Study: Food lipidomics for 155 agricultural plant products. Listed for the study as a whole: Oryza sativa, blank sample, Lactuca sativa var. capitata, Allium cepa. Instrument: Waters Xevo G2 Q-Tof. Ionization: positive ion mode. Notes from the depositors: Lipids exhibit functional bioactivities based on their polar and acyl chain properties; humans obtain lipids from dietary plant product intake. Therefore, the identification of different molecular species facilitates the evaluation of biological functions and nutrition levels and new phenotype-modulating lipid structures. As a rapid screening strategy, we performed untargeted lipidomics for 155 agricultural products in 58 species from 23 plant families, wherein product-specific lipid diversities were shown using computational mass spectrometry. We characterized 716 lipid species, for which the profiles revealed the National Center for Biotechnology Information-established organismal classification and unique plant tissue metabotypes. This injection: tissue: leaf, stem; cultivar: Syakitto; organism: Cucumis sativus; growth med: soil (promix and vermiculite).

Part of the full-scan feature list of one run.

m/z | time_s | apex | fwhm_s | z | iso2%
1010.858 | 421 | 9.8e2 | 2 | - | -
758.567 | 421 | 8.8e2 | 12 | - | -
1463.950 | 421 | 7.6e2 | 6 | - | -
691.516 | 421 | 7.5e2 | 2 | - | -
673.473 | 421 | 6.8e2 | 2 | - | -
427.375 | 421 | 6.1e2 | 3 | - | -
734.666 | 421 | 5.5e2 | 3 | - | -
715.495 | 421 | 4.5e2 | 3 | - | -
1441.009 | 421 | 4.2e2 | 28 | - | -
1447.915 | 421 | 3.9e2 | 5 | - | -
756.554 | 421 | 1.6e3 | 31 | - | -
697.628 | 421 | 7.4e2 | 3 | - | -
114.091 | 421 | 6.1e2 | 13 | - | -
898.736 | 421 | 6.1e2 | 5 | - | -
779.542 | 421 | 6.0e2 | 6 | - | -
744.512 | 421 | 6.0e2 | 5 | - | -
1467.997 | 421 | 4.5e2 | 3 | - | -
878.726 | 421 | 4.5e2 | 3 | - | -
918.744 | 421 | 4.0e2 | 4 | - | -
743.526 | 422 | 1.6e3 | 5 | - | -
723.678 | 422 | 9.6e2 | 6 | - | -
746.534 | 422 | 6.4e2 | 6 | - | -
764.696 | 422 | 5.0e2 | 2 | - | -
715.510 | 422 | 4.9e2 | 2 | - | -
158.155 | 422 | 3.4e2 | 5 | - | -
690.509 | 422 | 1.3e3 | 28 | - | -
745.521 | 422 | 1.2e3 | 4 | - | -
689.494 | 422 | 7.8e2 | 5 | - | -
925.736 | 422 | 5.6e2 | 17 | - | -
924.749 | 422 | 4.2e2 | 5 | - | -
780.567 | 423 | 1.1e3 | 7 | - | -
1414.978 | 423 | 8.3e2 | 13 | - | -
892.547 | 423 | 6.1e2 | 5 | - | -
553.440 | 423 | 8.9e2 | 9 | - | -
755.674 | 423 | 5.9e2 | 4 | - | -
189.163 | 423 | 4.1e2 | 10 | - | -
713.473 | 423 | 3.8e2 | 6 | - | -
792.610 | 424 | 1.8e3 | 5 | - | -
856.531 | 424 | 1.7e3 | 8 | - | -
1010.833 | 424 | 1.1e3 | 8 | - | -
842.578 | 424 | 6.6e2 | 7 | - | -
865.713 | 424 | 6.2e2 | 5 | - | -
757.565 | 424 | 5.9e2 | 12 | - | -
828.638 | 424 | 5.6e2 | 8 | - | -
692.512 | 424 | 4.3e2 | 4 | - | -
724.719 | 424 | 4.2e2 | 6 | - | -
710.481 | 425 | 1.0e3 | 17 | - | -
190.957 | 425 | 9.0e2 | 11 | - | -
151.121 | 425 | 7.6e2 | 7 | - | -
716.518 | 425 | 6.4e2 | 13 | - | -
779.534 | 425 | 6.4e2 | 9 | - | -
715.520 | 425 | 4.3e2 | 15 | - | -
883.702 | 426 | 1.5e3 | 7 | - | -
537.438 | 426 | 1.3e3 | 8 | - | -
170.129 | 426 | 1.3e3 | 27 | - | -
816.649 | 426 | 7.0e2 | 7 | - | -
1415.982 | 426 | 5.3e2 | 4 | - | -
888.769 | 426 | 5.0e2 | 6 | - | -
714.506 | 428 | 1.1e3 | 43 | - | -
924.738 | 428 | 9.4e2 | 11 | - | -
443.364 | 428 | 5.5e2 | 10 | - | -
897.028 | 428 | 4.4e2 | 14 | 2 | -
552.436 | 428 | 3.7e2 | 11 | - | -
817.617 | 429 | 1.6e3 | 8 | - | -
894.544 | 429 | 1.4e3 | 12 | - | -
543.495 | 429 | 5.5e2 | 16 | - | -
552.420 | 429 | 5.4e2 | 16 | - | -
177.163 | 429 | 5.2e2 | 5 | - | -
671.471 | 429 | 5.1e2 | 12 | - | -
695.461 | 429 | 3.9e2 | 11 | - | -
580.436 | 431 | 5.7e2 | 10 | - | -
981.813 | 431 | 3.9e2 | 11 | - | -
920.755 | 433 | 1.4e3 | 6 | - | -
894.736 | 433 | 1.4e3 | 8 | - | -
170.132 | 433 | 1.1e3 | 12 | - | -
1010.849 | 433 | 4.6e2 | 10 | - | -
207.162 | 433 | 4.3e2 | 21 | - | -
903.040 | 434 | 9.7e2 | 7 | - | -
898.715 | 434 | 9.3e2 | 9 | 1 | -
806.627 | 434 | 8.0e2 | 3 | - | -
183.145 | 434 | 6.1e2 | 18 | - | -
852.700 | 435 | 1.5e3 | 10 | - | -
690.501 | 435 | 1.3e3 | 15 | - | -
758.555 | 435 | 8.5e2 | 16 | - | -
748.680 | 435 | 8.1e2 | 4 | - | -
652.640 | 435 | 5.0e2 | 5 | - | -
910.734 | 435 | 4.7e2 | 11 | - | -
169.132 | 436 | 1.3e3 | 7 | - | -
533.532 | 436 | 1.2e3 | 4 | - | -
780.535 | 436 | 8.3e2 | 6 | - | -
534.528 | 436 | 6.9e2 | 3 | - | -
713.491 | 436 | 5.4e2 | 6 | - | -
726.694 | 436 | 3.9e2 | 7 | - | -
878.717 | 437 | 1.3e3 | 3 | - | -
183.149 | 437 | 8.2e2 | 7 | - | -
171.147 | 437 | 5.9e2 | 18 | - | -
895.551 | 437 | 5.2e2 | 13 | - | -
734.664 | 437 | 4.4e2 | 3 | - | -
741.717 | 437 | 3.6e2 | 5 | - | -
151.125 | 438 | 6.5e2 | 11 | - | -
573.491 | 438 | 6.3e2 | 13 | - | -
781.561 | 438 | 4.7e2 | 12 | - | -
915.780 | 438 | 4.4e2 | 3 | - | -
694.449 | 438 | 4.3e2 | 4 | - | -
881.735 | 438 | 4.2e2 | 6 | - | -
639.482 | 438 | 4.2e2 | 5 | - | -
911.564 | 438 | 3.5e2 | 4 | - | -
190.959 | 438 | 6.0e2 | 6 | - | -
552.440 | 438 | 5.2e2 | 5 | - | -
1023.308 | 438 | 5.0e2 | 4 | - | -
664.626 | 438 | 5.0e2 | 3 | - | -
651.406 | 438 | 4.2e2 | 4 | - | -
782.568 | 438 | 3.9e2 | 8 | - | -
985.290 | 439 | 7.3e2 | 5 | - | -
882.732 | 439 | 5.6e2 | 3 | - | -
543.486 | 439 | 4.9e2 | 5 | - | -
915.536 | 439 | 1.1e3 | 6 | - | -
864.613 | 439 | 1.1e3 | 3 | 1 | -
149.018 | 439 | 6.4e2 | 3 | - | -
907.531 | 439 | 5.6e2 | 6 | - | -
551.427 | 439 | 4.3e2 | 6 | - | -
1469.023 | 439 | 4.0e2 | 4 | 1 | -
916.534 | 440 | 1.4e3 | 8 | 2 | -
338.339 | 440 | 4.7e2 | 2 | - | -
427.384 | 440 | 4.1e2 | 4 | - | -
894.534 | 440 | 1.1e3 | 3 | - | -
710.466 | 440 | 1.0e3 | 12 | 1 | -
890.537 | 440 | 8.4e2 | 6 | - | -
758.581 | 440 | 7.4e2 | 3 | 1 | -
891.056 | 440 | 6.4e2 | 4 | - | -
856.703 | 440 | 3.7e2 | 5 | - | -
1417.027 | 440 | 3.5e2 | 3 | - | -
169.134 | 441 | 1.2e3 | 24 | - | -
111.090 | 441 | 5.6e2 | 17 | - | -
301.213 | 441 | 4.0e2 | 9 | - | -
889.545 | 441 | 6.6e2 | 4 | 2 | -
907.516 | 441 | 6.1e2 | 3 | - | -
691.509 | 441 | 5.2e2 | 6 | - | -
540.463 | 441 | 4.4e2 | 1 | - | -
748.609 | 441 | 4.1e2 | 3 | - | -
167.033 | 441 | 3.8e2 | 21 | - | -
128.107 | 441 | 9.5e2 | 10 | - | -
907.745 | 441 | 6.3e2 | 4 | - | -
190.959 | 442 | 8.3e2 | 4 | - | -
916.044 | 442 | 6.4e2 | 2 | - | -
909.753 | 442 | 4.2e2 | 4 | - | -
450.360 | 442 | 3.6e2 | 11 | - | -
534.424 | 442 | 8.7e2 | 12 | - | -
190.955 | 442 | 8.7e2 | 9 | - | -
908.763 | 442 | 8.4e2 | 7 | - | -
757.391 | 442 | 4.2e2 | 3 | - | -
538.438 | 443 | 1.6e3 | 3 | - | -
149.023 | 443 | 9.5e2 | 17 | - | -
898.042 | 443 | 7.2e2 | 3 | - | -
747.598 | 443 | 6.4e2 | 5 | - | -
653.401 | 443 | 4.8e2 | 4 | - | -
790.682 | 443 | 4.7e2 | 5 | - | -
758.568 | 444 | 6.9e2 | 9 | - | -
428.374 | 444 | 3.8e2 | 4 | - | -
616.565 | 444 | 1.1e3 | 6 | - | -
171.150 | 444 | 6.0e2 | 15 | - | -
893.544 | 445 | 1.7e3 | 28 | - | -
921.311 | 445 | 1.0e3 | 6 | 1 | -
1038.898 | 445 | 5.0e2 | 8 | - | -
890.567 | 445 | 3.5e2 | 9 | - | -
392.290 | 446 | 5.7e2 | 7 | - | -
907.760 | 446 | 1.0e3 | 8 | - | -
939.767 | 446 | 6.3e2 | 10 | - | -
1022.849 | 446 | 5.8e2 | 5 | - | -
907.535 | 446 | 4.3e2 | 11 | - | -
936.785 | 448 | 1.5e3 | 5 | - | -
890.548 | 448 | 7.8e2 | 11 | - | -
1039.883 | 448 | 4.6e2 | 18 | 1 | -
573.489 | 448 | 4.3e2 | 3 | - | -
908.779 | 448 | 4.1e2 | 8 | - | -
1469.011 | 448 | 4.0e2 | 8 | - | -
689.490 | 449 | 1.2e3 | 20 | - | -
896.766 | 449 | 8.8e2 | 8 | - | -
1024.836 | 449 | 8.0e2 | 10 | 1 | -
279.162 | 449 | 5.7e2 | 12 | - | -
782.560 | 449 | 4.1e2 | 10 | - | -
756.528 | 451 | 1.3e3 | 8 | - | -
893.529 | 451 | 1.1e3 | 15 | - | -
534.418 | 451 | 1.1e3 | 8 | - | -
826.770 | 451 | 1.0e3 | 7 | - | -
825.758 | 451 | 9.1e2 | 6 | - | -
766.724 | 451 | 8.9e2 | 8 | - | -
856.726 | 451 | 8.6e2 | 9 | - | -
151.120 | 451 | 6.2e2 | 9 | - | -
427.380 | 451 | 5.4e2 | 4 | - | -
338.343 | 451 | 4.7e2 | 9 | - | -
673.474 | 451 | 3.5e2 | 12 | - | -
780.549 | 452 | 9.0e2 | 16 | - | -
645.341 | 452 | 8.7e2 | 9 | 1 | -
994.864 | 452 | 8.2e2 | 8 | - | -
917.803 | 452 | 7.3e2 | 7 | - | -
619.638 | 452 | 7.1e2 | 5 | - | -
873.549 | 452 | 6.4e2 | 12 | - | -
716.527 | 452 | 5.9e2 | 11 | - | -
786.598 | 452 | 4.4e2 | 7 | - | -
